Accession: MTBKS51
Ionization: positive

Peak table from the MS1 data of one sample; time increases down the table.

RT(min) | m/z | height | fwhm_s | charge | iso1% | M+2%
16.40 | 397.338 | 6.3e1 | 7 | - | - | -
16.40 | 705.673 | 5.7e1 | 4 | - | - | -
16.40 | 679.666 | 5.0e1 | 5 | - | - | -
16.40 | 313.240 | 4.7e1 | 5 | - | - | -
16.40 | 922.695 | 4.5e1 | 7 | - | - | -
16.40 | 725.626 | 4.1e1 | 3 | - | - | -
16.40 | 621.592 | 1.4e2 | 13 | - | - | -
16.40 | 638.644 | 1.3e2 | 9 | - | - | -
16.40 | 672.614 | 1.0e2 | 6 | - | - | -
16.40 | 726.623 | 8.9e1 | 11 | - | - | -
16.40 | 790.590 | 8.7e1 | 21 | - | - | -
16.40 | 846.634 | 7.0e1 | 2 | - | - | -
16.40 | 393.312 | 7.0e1 | 16 | - | - | -
16.40 | 528.548 | 4.8e1 | 5 | - | - | -
16.40 | 598.624 | 4.2e1 | 4 | - | - | -
16.40 | 432.358 | 3.9e1 | 3 | - | - | -
16.41 | 441.359 | 1.5e2 | 7 | - | - | -
16.41 | 559.473 | 1.4e2 | 9 | - | - | -
16.41 | 583.584 | 1.1e2 | 9 | - | - | -
16.41 | 453.395 | 1.0e2 | 8 | - | - | -
16.41 | 625.637 | 5.5e1 | 7 | - | - | -
16.42 | 542.436 | 1.6e2 | 16 | - | - | -
16.42 | 396.334 | 1.6e2 | 25 | - | - | -
16.42 | 479.419 | 1.3e2 | 19 | - | - | -
16.42 | 488.406 | 1.0e2 | 21 | - | - | -
16.42 | 677.634 | 8.3e1 | 3 | - | - | -
16.42 | 421.348 | 7.1e1 | 7 | - | - | -
16.42 | 625.505 | 7.0e1 | 12 | - | - | -
16.42 | 412.379 | 6.1e1 | 17 | - | - | -
16.42 | 707.491 | 5.9e1 | 4 | - | - | -
16.42 | 402.287 | 4.6e1 | 19 | - | - | -
16.43 | 650.638 | 1.5e2 | 12 | 1 | 43 | -
16.43 | 498.494 | 1.4e2 | 10 | - | - | -
16.43 | 837.570 | 1.4e2 | 7 | 1 | 62 | -
16.43 | 664.647 | 1.2e2 | 3 | - | - | -
16.43 | 658.609 | 1.1e2 | 8 | - | - | -
16.43 | 439.388 | 9.0e1 | 10 | - | - | -
16.43 | 692.675 | 8.3e1 | 6 | - | - | -
16.43 | 542.554 | 8.2e1 | 22 | - | - | -
16.43 | 527.520 | 7.7e1 | 4 | - | - | -
16.43 | 570.586 | 6.2e1 | 11 | - | - | -
16.43 | 718.689 | 4.7e1 | 3 | - | - | -
16.44 | 464.411 | 1.3e2 | 10 | - | - | -
16.44 | 628.565 | 1.3e2 | 4 | - | - | -
16.44 | 541.439 | 9.1e1 | 10 | - | - | -
16.44 | 795.574 | 6.4e1 | 5 | - | - | -
16.44 | 352.303 | 5.6e1 | 4 | - | - | -
16.44 | 381.316 | 5.6e1 | 9 | - | - | -
16.44 | 660.475 | 5.2e1 | 6 | - | - | -
16.44 | 803.601 | 4.8e1 | 7 | - | - | -
16.44 | 727.635 | 4.6e1 | 6 | - | - | -
16.45 | 514.422 | 8.0e1 | 9 | - | - | -
16.45 | 653.533 | 7.0e1 | 6 | - | - | -
16.45 | 369.310 | 5.5e1 | 7 | - | - | -
16.45 | 407.334 | 5.4e1 | 5 | - | - | -
16.45 | 713.496 | 5.3e1 | 6 | - | - | -
16.45 | 511.385 | 5.2e1 | 4 | - | - | -
16.46 | 517.433 | 1.2e2 | 12 | - | - | -
16.46 | 461.372 | 1.0e2 | 10 | - | - | -
16.46 | 654.593 | 1.0e2 | 7 | - | - | -
16.46 | 703.534 | 9.5e1 | 12 | - | - | -
16.46 | 712.606 | 8.9e1 | 5 | - | - | -
16.46 | 668.579 | 8.8e1 | 4 | - | - | -
16.46 | 665.536 | 6.1e1 | 9 | - | - | -
16.46 | 457.344 | 5.9e1 | 7 | - | - | -
16.46 | 371.276 | 5.2e1 | 8 | - | - | -
16.46 | 486.490 | 5.0e1 | 5 | - | - | -
16.46 | 716.524 | 4.7e1 | 3 | - | - | -
16.46 | 438.385 | 1.5e2 | 25 | - | - | -
16.46 | 515.422 | 1.1e2 | 5 | - | - | -
16.46 | 459.344 | 9.7e1 | 8 | - | - | -
16.46 | 758.579 | 8.3e1 | 3 | - | - | -
16.46 | 665.640 | 7.7e1 | 5 | - | - | -
16.46 | 474.388 | 7.6e1 | 4 | - | - | -
16.46 | 765.496 | 6.7e1 | 4 | - | - | -
16.46 | 489.331 | 6.7e1 | 5 | - | - | -
16.46 | 368.303 | 6.1e1 | 3 | - | - | -
16.46 | 760.561 | 5.8e1 | 7 | - | - | -
16.46 | 427.389 | 5.2e1 | 4 | - | - | -
16.46 | 703.659 | 4.7e1 | 4 | - | - | -
16.46 | 717.678 | 4.1e1 | 4 | - | - | -
16.46 | 432.349 | 3.9e1 | 5 | - | - | -
16.46 | 626.651 | 3.6e1 | 5 | - | - | -
16.47 | 571.466 | 1.6e2 | 25 | - | - | -
16.47 | 529.420 | 1.5e2 | 9 | - | - | -
16.47 | 423.350 | 1.1e2 | 10 | - | - | -
16.47 | 663.633 | 8.3e1 | 10 | - | - | -
16.47 | 647.616 | 7.9e1 | 3 | - | - | -
16.47 | 750.520 | 7.8e1 | 7 | - | - | -
16.47 | 354.287 | 6.6e1 | 18 | - | - | -
16.47 | 412.379 | 6.1e1 | 11 | - | - | -
16.47 | 816.627 | 5.2e1 | 6 | - | - | -
16.47 | 925.240 | 4.9e1 | 7 | 1 | 92 | -
16.47 | 338.342 | 4.1e1 | 7 | - | - | -
16.48 | 607.276 | 1.5e2 | 6 | - | - | -
16.48 | 624.618 | 1.3e2 | 6 | - | - | -
16.48 | 335.276 | 1.2e2 | 127 | - | - | -
16.48 | 495.459 | 1.2e2 | 5 | - | - | -
16.48 | 597.595 | 8.1e1 | 10 | - | - | -
16.48 | 389.282 | 4.9e1 | 3 | - | - | -
16.48 | 718.707 | 4.8e1 | 3 | - | - | -
16.48 | 382.329 | 4.7e1 | 11 | - | - | -
16.49 | 502.419 | 1.1e2 | 29 | - | - | -
16.49 | 555.440 | 8.6e1 | 10 | - | - | -
16.49 | 690.670 | 8.3e1 | 5 | - | - | -
16.49 | 146.983 | 8.2e1 | 28 | - | - | -
16.49 | 527.529 | 7.8e1 | 16 | - | - | -
16.49 | 514.521 | 6.1e1 | 17 | - | - | -
16.49 | 924.243 | 6.0e1 | 10 | 1 | 81 | 76
16.49 | 472.364 | 5.8e1 | 2 | - | - | -
16.49 | 406.339 | 4.7e1 | 14 | - | - | -
16.49 | 485.478 | 4.0e1 | 4 | - | - | -
16.49 | 414.395 | 3.6e1 | 3 | - | - | -
16.50 | 583.578 | 1.2e2 | 2 | - | - | -
16.50 | 721.482 | 7.8e1 | 6 | - | - | -
16.50 | 434.366 | 7.4e1 | 13 | - | - | -
16.50 | 217.105 | 6.4e1 | 25 | - | - | -
16.50 | 419.325 | 6.2e1 | 6 | - | - | -
16.50 | 528.538 | 5.1e1 | 7 | - | - | -
16.51 | 705.504 | 1.5e2 | 7 | - | - | -
16.51 | 702.528 | 1.4e2 | 19 | - | - | -
16.51 | 445.323 | 1.4e2 | 4 | - | - | -
16.51 | 498.391 | 1.3e2 | 35 | - | - | -
16.51 | 543.444 | 1.2e2 | 15 | - | - | -
16.51 | 640.557 | 1.1e2 | 5 | - | - | -
16.51 | 654.581 | 9.5e1 | 5 | - | - | -
16.51 | 425.364 | 9.5e1 | 6 | - | - | -
16.51 | 659.508 | 7.8e1 | 5 | - | - | -
16.51 | 696.623 | 7.8e1 | 8 | - | - | -
16.51 | 681.585 | 7.3e1 | 7 | - | - | -
16.51 | 710.627 | 6.4e1 | 4 | - | - | -
16.51 | 663.454 | 5.6e1 | 3 | - | - | -
16.51 | 402.297 | 4.9e1 | 5 | - | - | -
16.51 | 920.684 | 4.6e1 | 4 | - | - | -
16.51 | 398.361 | 4.1e1 | 5 | - | - | -
16.51 | 512.402 | 1.4e2 | 36 | - | - | -
16.51 | 664.639 | 1.3e2 | 9 | - | - | -
16.51 | 497.473 | 1.2e2 | 4 | - | - | -
16.51 | 436.376 | 1.0e2 | 5 | - | - | -
16.51 | 597.486 | 9.3e1 | 7 | - | - | -
16.51 | 489.405 | 9.2e1 | 3 | - | - | -
16.51 | 583.483 | 7.1e1 | 3 | - | - | -
16.51 | 500.509 | 6.1e1 | 16 | - | - | -
16.51 | 403.290 | 5.6e1 | 5 | - | - | -
16.51 | 927.228 | 4.9e1 | 10 | - | - | -
16.52 | 379.300 | 1.3e2 | 24 | - | - | -
16.52 | 629.553 | 1.2e2 | 18 | - | - | -
16.52 | 714.567 | 1.2e2 | 5 | - | - | -
16.52 | 690.658 | 1.1e2 | 9 | - | - | -
16.52 | 556.569 | 7.8e1 | 7 | - | - | -
16.53 | 595.583 | 1.5e2 | 17 | - | - | -
16.53 | 610.607 | 1.5e2 | 25 | - | - | -
16.53 | 544.477 | 1.3e2 | 4 | - | - | -
16.53 | 654.198 | 5.6e1 | 8 | 1 | 61 | -
16.53 | 677.450 | 5.4e1 | 4 | - | - | -
16.53 | 385.294 | 5.1e1 | 5 | - | - | -
16.54 | 526.417 | 1.6e2 | 6 | - | - | -
16.54 | 642.570 | 1.4e2 | 12 | - | - | -
16.54 | 625.186 | 1.2e2 | 5 | - | - | -
16.54 | 569.575 | 1.0e2 | 16 | - | - | -
16.54 | 380.319 | 1.0e2 | 8 | - | - | -
16.54 | 499.394 | 9.9e1 | 18 | - | - | -
16.54 | 678.659 | 9.9e1 | 6 | - | - | -
16.54 | 735.436 | 9.4e1 | 5 | - | - | -
16.54 | 597.607 | 7.9e1 | 14 | - | - | -
16.54 | 747.559 | 5.7e1 | 5 | - | - | -
16.54 | 392.305 | 5.4e1 | 3 | - | - | -
16.54 | 615.163 | 5.1e1 | 6 | - | - | -
16.54 | 143.961 | 3.7e1 | 6 | - | - | -
16.55 | 452.406 | 1.6e2 | 16 | - | - | -
16.55 | 661.477 | 1.5e2 | 6 | - | - | -
16.55 | 668.588 | 1.2e2 | 5 | - | - | -
16.55 | 583.587 | 1.1e2 | 12 | - | - | -
16.55 | 623.608 | 9.9e1 | 4 | - | - | -
16.55 | 499.386 | 9.8e1 | 6 | - | - | -
16.55 | 513.413 | 9.3e1 | 6 | - | - | -
16.55 | 712.616 | 8.5e1 | 7 | - | - | -
16.55 | 397.335 | 7.6e1 | 7 | - | - | -
16.55 | 429.316 | 6.0e1 | 8 | - | - | -
16.55 | 689.657 | 5.4e1 | 4 | - | - | -
16.55 | 341.212 | 4.6e1 | 3 | - | - | -
16.55 | 458.352 | 4.5e1 | 4 | - | - | -
16.56 | 454.363 | 1.5e2 | 4 | - | - | -
16.56 | 598.506 | 1.2e2 | 13 | - | - | -
16.56 | 616.451 | 9.9e1 | 15 | - | - | -
16.56 | 639.528 | 7.8e1 | 3 | - | - | -
16.56 | 704.686 | 7.1e1 | 8 | - | - | -
16.56 | 713.604 | 6.9e1 | 7 | - | - | -
16.56 | 427.386 | 6.0e1 | 4 | - | - | -
16.56 | 407.330 | 4.2e1 | 3 | - | - | -
16.56 | 627.190 | 4.0e1 | 6 | - | - | -
16.57 | 335.279 | 1.1e2 | 6 | - | - | -
16.57 | 425.372 | 9.1e1 | 10 | - | - | -
16.57 | 367.305 | 9.0e1 | 15 | - | - | -
16.57 | 638.538 | 8.9e1 | 7 | - | - | -
16.57 | 541.536 | 7.8e1 | 7 | - | - | -
16.57 | 754.646 | 6.0e1 | 6 | - | - | -
16.57 | 371.282 | 5.9e1 | 3 | - | - | -
16.57 | 708.628 | 5.7e1 | 4 | - | - | -
16.57 | 403.301 | 4.9e1 | 3 | - | - | -
16.57 | 102.075 | 4.2e1 | 8 | - | - | -
16.57 | 617.454 | 1.5e2 | 7 | - | - | -
16.57 | 674.631 | 1.2e2 | 7 | - | - | -
16.57 | 582.476 | 9.5e1 | 7 | - | - | -
16.57 | 677.645 | 8.3e1 | 6 | - | - | -
16.57 | 663.624 | 7.9e1 | 6 | - | - | -
16.57 | 709.215 | 6.4e1 | 3 | - | - | -
16.57 | 685.182 | 5.8e1 | 3 | - | - | -
16.57 | 369.316 | 5.1e1 | 5 | - | - | -
16.57 | 619.424 | 5.0e1 | 4 | - | - | -
16.57 | 686.180 | 4.4e1 | 2 | - | - | -
16.57 | 773.579 | 3.6e1 | 8 | - | - | -
16.58 | 482.458 | 1.5e2 | 5 | - | - | -
16.58 | 614.169 | 1.3e2 | 9 | - | - | -
16.58 | 467.418 | 1.0e2 | 3 | - | - | -
16.58 | 585.498 | 9.3e1 | 10 | - | - | -
16.58 | 273.168 | 8.4e1 | 10 | - | - | -
16.58 | 716.175 | 7.8e1 | 3 | - | - | -
16.58 | 684.184 | 7.6e1 | 4 | - | - | -
16.58 | 832.630 | 6.2e1 | 6 | - | - | -
16.59 | 629.544 | 1.3e2 | 6 | - | - | -
16.59 | 556.562 | 8.2e1 | 9 | - | - | -
16.59 | 673.610 | 7.2e1 | 5 | - | - | -
16.59 | 683.178 | 6.4e1 | 3 | - | - | -
16.59 | 381.313 | 6.4e1 | 4 | - | - | -
16.59 | 570.588 | 6.2e1 | 4 | - | - | -
16.59 | 417.303 | 4.7e1 | 3 | - | - | -
16.59 | 345.239 | 4.7e1 | 5 | - | - | -
16.60 | 625.519 | 7.4e1 | 5 | - | - | -
16.60 | 724.630 | 6.3e1 | 7 | - | - | -
16.61 | 482.388 | 1.2e2 | 4 | - | - | -
16.61 | 640.544 | 1.0e2 | 5 | - | - | -
16.61 | 394.339 | 8.0e1 | 6 | - | - | -
16.61 | 541.435 | 7.9e1 | 11 | - | - | -
16.61 | 702.679 | 6.7e1 | 4 | - | - | -
16.61 | 660.473 | 5.2e1 | 6 | - | - | -
16.61 | 816.620 | 4.2e1 | 5 | - | - | -
16.62 | 465.401 | 1.4e2 | 15 | - | - | -
16.62 | 621.597 | 1.3e2 | 15 | - | - | -
16.62 | 498.388 | 1.2e2 | 4 | - | - | -
16.62 | 611.609 | 6.4e1 | 4 | - | - | -
16.62 | 581.565 | 1.6e2 | 16 | - | - | -
16.62 | 530.445 | 1.6e2 | 13 | - | - | -
16.62 | 621.587 | 1.4e2 | 4 | - | - | -
16.62 | 658.493 | 1.3e2 | 5 | - | - | -
16.62 | 486.388 | 1.1e2 | 23 | - | - | -
16.62 | 647.609 | 9.6e1 | 9 | - | - | -
16.62 | 692.679 | 8.5e1 | 10 | - | - | -
16.62 | 422.367 | 8.0e1 | 4 | - | - | -
16.62 | 639.643 | 5.6e1 | 4 | - | - | -
16.62 | 442.429 | 5.3e1 | 5 | - | - | -
16.63 | 450.399 | 1.4e2 | 8 | - | - | -
16.63 | 575.519 | 1.3e2 | 4 | - | - | -
16.63 | 631.584 | 1.0e2 | 4 | - | - | -
16.63 | 583.482 | 1.0e2 | 6 | - | - | -
16.63 | 366.315 | 9.4e1 | 19 | - | - | -
16.63 | 667.558 | 7.5e1 | 4 | - | - | -
16.63 | 554.437 | 7.3e1 | 5 | - | - | -
16.63 | 313.235 | 5.7e1 | 25 | - | - | -
16.63 | 584.604 | 4.8e1 | 5 | - | - | -
16.64 | 670.583 | 1.4e2 | 4 | - | - | -
16.64 | 437.378 | 1.1e2 | 6 | - | - | -
16.64 | 674.642 | 1.1e2 | 3 | - | - | -
16.64 | 654.579 | 1.0e2 | 5 | - | - | -
16.64 | 690.672 | 8.5e1 | 4 | - | - | -
16.64 | 651.635 | 8.0e1 | 3 | - | - | -
16.64 | 397.331 | 7.8e1 | 6 | - | - | -
16.64 | 382.335 | 4.9e1 | 9 | - | - | -
16.65 | 447.352 | 1.5e2 | 8 | - | - | -
16.65 | 453.400 | 1.0e2 | 4 | - | - | -
16.65 | 459.346 | 1.0e2 | 7 | - | - | -
16.65 | 637.625 | 7.8e1 | 7 | - | - | -
16.65 | 420.353 | 7.0e1 | 27 | - | - | -
16.65 | 411.354 | 6.8e1 | 7 | - | - | -
16.65 | 704.539 | 6.1e1 | 5 | - | - | -
16.65 | 705.688 | 5.1e1 | 3 | - | - | -
16.65 | 760.578 | 4.3e1 | 4 | - | - | -
16.66 | 436.383 | 1.6e2 | 6 | - | - | -
16.66 | 545.463 | 1.3e2 | 11 | - | - | -
16.66 | 261.147 | 1.2e2 | 4 | - | - | -
16.66 | 437.371 | 1.1e2 | 11 | - | - | -
16.66 | 408.349 | 7.3e1 | 5 | - | - | -
16.66 | 514.512 | 5.5e1 | 7 | - | - | -
16.66 | 799.592 | 5.1e1 | 2 | - | - | -
16.67 | 422.358 | 1.1e2 | 9 | - | - | -
16.67 | 643.567 | 9.7e1 | 3 | - | - | -
16.67 | 489.406 | 9.6e1 | 4 | - | - | -
16.67 | 599.502 | 9.6e1 | 5 | - | - | -
16.67 | 629.556 | 9.2e1 | 4 | - | - | -
16.67 | 377.302 | 7.1e1 | 8 | - | - | -
16.67 | 150.031 | 5.5e1 | 3 | - | - | -
16.67 | 734.704 | 4.3e1 | 7 | - | - | -
16.68 | 396.338 | 1.5e2 | 5 | - | - | -
16.68 | 657.552 | 1.3e2 | 6 | - | - | -
16.68 | 487.376 | 1.2e2 | 18 | - | - | -
16.68 | 415.289 | 9.1e1 | 5 | - | - | -
16.68 | 555.448 | 8.1e1 | 5 | - | - | -
16.68 | 705.511 | 7.4e1 | 3 | - | - | -
16.68 | 457.354 | 6.4e1 | 5 | - | - | -
16.68 | 745.568 | 5.7e1 | 4 | - | - | -
16.68 | 662.641 | 1.3e2 | 5 | - | - | -
16.68 | 530.455 | 1.3e2 | 4 | - | - | -
16.68 | 568.459 | 1.2e2 | 4 | - | - | -
16.68 | 569.475 | 1.1e2 | 5 | - | - | -
16.68 | 467.427 | 1.1e2 | 7 | - | - | -
16.68 | 627.537 | 1.0e2 | 5 | - | - | -
16.68 | 711.626 | 3.7e1 | 4 | - | - | -
16.69 | 624.618 | 1.6e2 | 7 | - | - | -
16.69 | 684.585 | 1.4e2 | 20 | - | - | -
16.69 | 509.476 | 1.4e2 | 4 | - | - | -
16.69 | 561.501 | 1.3e2 | 9 | - | - | -
16.69 | 658.608 | 1.2e2 | 11 | - | - | -
16.69 | 394.322 | 1.2e2 | 3 | - | - | -
16.69 | 672.617 | 1.1e2 | 4 | - | - | -
16.69 | 423.353 | 1.1e2 | 16 | - | - | -
16.69 | 625.632 | 6.1e1 | 2 | - | - | -
16.69 | 405.313 | 5.6e1 | 15 | - | - | -
16.70 | 626.544 | 1.5e2 | 7 | - | - | -
16.70 | 455.395 | 1.2e2 | 7 | - | - | -
16.70 | 439.380 | 8.1e1 | 4 | - | - | -
16.70 | 660.487 | 6.4e1 | 4 | - | - | -
16.71 | 441.366 | 1.6e2 | 3 | - | - | -
16.71 | 516.440 | 1.1e2 | 7 | - | - | -
16.71 | 545.469 | 1.0e2 | 9 | - | - | -
16.71 | 788.593 | 7.0e1 | 8 | - | - | -
16.71 | 457.344 | 5.4e1 | 7 | - | - | -
16.71 | 369.316 | 5.3e1 | 2 | - | - | -
16.71 | 352.305 | 4.6e1 | 7 | - | - | -
16.71 | 737.600 | 4.2e1 | 3 | - | - | -
16.71 | 413.380 | 4.1e1 | 9 | - | - | -
16.72 | 571.467 | 1.6e2 | 7 | - | - | -
16.72 | 366.316 | 1.0e2 | 14 | - | - | -
16.72 | 655.552 | 9.7e1 | 6 | - | - | -
16.72 | 448.379 | 9.4e1 | 4 | - | - | -
16.72 | 726.632 | 8.4e1 | 3 | - | - | -
16.72 | 816.617 | 3.7e1 | 5 | - | - | -
16.73 | 623.602 | 1.2e2 | 6 | - | - | -
16.73 | 477.406 | 1.2e2 | 38 | - | - | -
16.73 | 652.549 | 8.2e1 | 9 | - | - | -
16.73 | 381.319 | 7.8e1 | 8 | - | - | -
16.73 | 368.314 | 5.9e1 | 7 | - | - | -
16.73 | 427.397 | 5.0e1 | 5 | - | - | -
16.73 | 458.362 | 4.9e1 | 6 | - | - | -
16.73 | 679.442 | 4.0e1 | 6 | - | - | -
16.73 | 542.438 | 1.5e2 | 10 | - | - | -
16.73 | 601.523 | 1.2e2 | 7 | - | - | -
16.73 | 533.475 | 1.2e2 | 4 | - | - | -
16.73 | 627.527 | 1.1e2 | 2 | - | - | -
16.73 | 663.628 | 1.0e2 | 8 | - | - | -
16.73 | 439.385 | 8.7e1 | 8 | - | - | -
16.73 | 653.540 | 7.3e1 | 7 | - | - | -
16.73 | 795.529 | 4.3e1 | 4 | - | - | -
16.74 | 543.433 | 1.1e2 | 2 | - | - | -
16.74 | 699.593 | 9.5e1 | 3 | - | - | -
16.74 | 499.398 | 9.1e1 | 3 | - | - | -
16.74 | 541.427 | 7.5e1 | 2 | - | - | -
16.74 | 597.490 | 7.5e1 | 4 | - | - | -
16.74 | 540.426 | 7.5e1 | 6 | - | - | -
16.74 | 651.634 | 6.9e1 | 3 | - | - | -
16.74 | 665.648 | 6.5e1 | 7 | - | - | -
16.74 | 675.634 | 6.3e1 | 4 | - | - | -
16.74 | 727.619 | 6.2e1 | 7 | - | - | -
16.74 | 705.681 | 5.5e1 | 6 | - | - | -
16.74 | 667.673 | 4.0e1 | 4 | - | - | -
16.75 | 529.417 | 1.6e2 | 16 | - | - | -
16.75 | 638.638 | 1.4e2 | 7 | - | - | -
16.75 | 467.422 | 1.0e2 | 4 | - | - | -
16.75 | 742.630 | 8.2e1 | 9 | - | - | -
16.75 | 669.563 | 7.9e1 | 7 | - | - | -
16.75 | 500.504 | 5.3e1 | 10 | - | - | -
16.76 | 670.583 | 1.4e2 | 8 | - | - | -
16.76 | 671.563 | 1.1e2 | 4 | - | - | -
16.76 | 497.473 | 1.1e2 | 7 | - | - | -
16.76 | 623.620 | 1.1e2 | 6 | - | - | -
16.76 | 502.425 | 9.3e1 | 6 | - | - | -
16.76 | 691.668 | 6.3e1 | 9 | - | - | -
16.76 | 710.641 | 5.8e1 | 4 | - | - | -
16.76 | 384.351 | 3.7e1 | 21 | - | - | -
16.76 | 802.617 | 3.6e1 | 4 | - | - | -
16.77 | 568.471 | 1.4e2 | 6 | - | - | -
16.77 | 512.404 | 1.1e2 | 7 | - | - | -
16.77 | 501.398 | 9.0e1 | 7 | - | - | -
16.77 | 663.458 | 7.5e1 | 5 | - | - | -
16.77 | 395.339 | 6.3e1 | 6 | - | - | -
16.78 | 650.637 | 1.5e2 | 10 | - | - | -
16.78 | 635.608 | 1.4e2 | 5 | - | - | -
16.78 | 451.390 | 1.4e2 | 16 | - | - | -
16.78 | 503.411 | 1.1e2 | 4 | - | - | -
16.78 | 470.458 | 9.7e1 | 33 | - | - | -
16.78 | 380.320 | 9.1e1 | 26 | - | - | -
16.78 | 740.634 | 8.9e1 | 4 | - | - | -
16.78 | 411.361 | 8.0e1 | 4 | - | - | -
16.78 | 542.546 | 7.5e1 | 4 | - | - | -
16.78 | 610.500 | 7.0e1 | 3 | - | - | -
16.78 | 421.346 | 6.9e1 | 20 | - | - | -
16.78 | 471.362 | 6.4e1 | 11 | - | - | -
16.79 | 392.292 | 1.4e2 | 11 | - | - | -
16.79 | 609.601 | 1.3e2 | 3 | - | - | -
16.79 | 499.390 | 1.1e2 | 17 | - | - | -
16.79 | 702.519 | 1.0e2 | 6 | - | - | -
